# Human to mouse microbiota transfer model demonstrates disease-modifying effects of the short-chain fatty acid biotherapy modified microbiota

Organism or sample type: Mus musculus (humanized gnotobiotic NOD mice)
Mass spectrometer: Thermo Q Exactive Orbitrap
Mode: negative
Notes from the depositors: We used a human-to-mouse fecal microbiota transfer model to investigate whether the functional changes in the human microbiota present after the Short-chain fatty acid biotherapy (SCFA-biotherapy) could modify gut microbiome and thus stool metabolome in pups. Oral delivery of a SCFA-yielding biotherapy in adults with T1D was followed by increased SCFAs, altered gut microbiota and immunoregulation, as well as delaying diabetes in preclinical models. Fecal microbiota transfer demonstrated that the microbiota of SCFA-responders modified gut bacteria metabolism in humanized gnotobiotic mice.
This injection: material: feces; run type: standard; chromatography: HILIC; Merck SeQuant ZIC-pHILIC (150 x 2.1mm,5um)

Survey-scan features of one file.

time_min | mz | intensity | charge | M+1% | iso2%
17.09 | 639.7396 | 3.9e4 | - | - | -
17.09 | 511.7820 | 3.3e4 | - | - | -
17.11 | 96.9773 | 1.3e5 | - | - | -
17.11 | 469.7991 | 5.3e4 | - | - | -
17.11 | 555.7669 | 5.1e4 | - | - | -
17.12 | 404.8076 | 4.9e4 | - | - | -
17.12 | 706.7239 | 3.3e4 | - | - | -
17.12 | 359.3573 | 3.1e4 | - | - | -
17.14 | 232.9246 | 4.8e4 | - | - | -
17.14 | 317.8665 | 3.1e4 | - | - | -
17.14 | 608.7482 | 3.0e4 | - | - | -
17.14 | 167.9832 | 2.9e4 | - | - | -
17.14 | 362.3662 | 2.9e4 | - | - | -
17.15 | 313.8615 | 6.6e4 | - | - | -
17.15 | 178.9340 | 3.6e4 | - | - | -
17.17 | 661.7324 | 3.6e4 | - | - | -
17.17 | 351.8671 | 3.3e4 | - | - | -
17.19 | 530.7685 | 4.0e4 | - | - | -
17.19 | 617.7506 | 3.6e4 | - | - | -
17.19 | 566.7606 | 3.6e4 | - | - | -
17.19 | 188.9656 | 2.9e4 | - | - | -
17.20 | 379.8491 | 3.2e4 | - | - | -
17.22 | 116.9506 | 4.2e4 | - | - | -
17.22 | 360.8272 | 3.3e4 | - | - | -
17.22 | 662.7397 | 3.2e4 | - | - | -
17.22 | 284.2677 | 3.1e4 | - | - | -
17.22 | 94.9737 | 3.0e4 | - | - | -
17.22 | 672.7201 | 2.9e4 | - | - | -
17.23 | 289.9031 | 4.9e4 | - | - | -
17.25 | 399.8286 | 9.8e4 | - | - | -
17.25 | 444.7972 | 6.5e4 | - | - | -
17.25 | 575.7625 | 5.3e4 | - | - | -
17.25 | 301.8924 | 3.5e4 | - | - | -
17.25 | 94.9870 | 3.4e4 | - | - | -
17.25 | 681.7283 | 3.2e4 | - | - | -
17.27 | 510.7718 | 8.0e4 | - | - | -
17.27 | 339.3613 | 3.2e4 | - | - | -
17.27 | 182.9556 | 3.1e4 | - | - | -
17.28 | 483.8013 | 6.4e4 | - | - | -
17.28 | 449.8021 | 5.1e4 | - | - | -
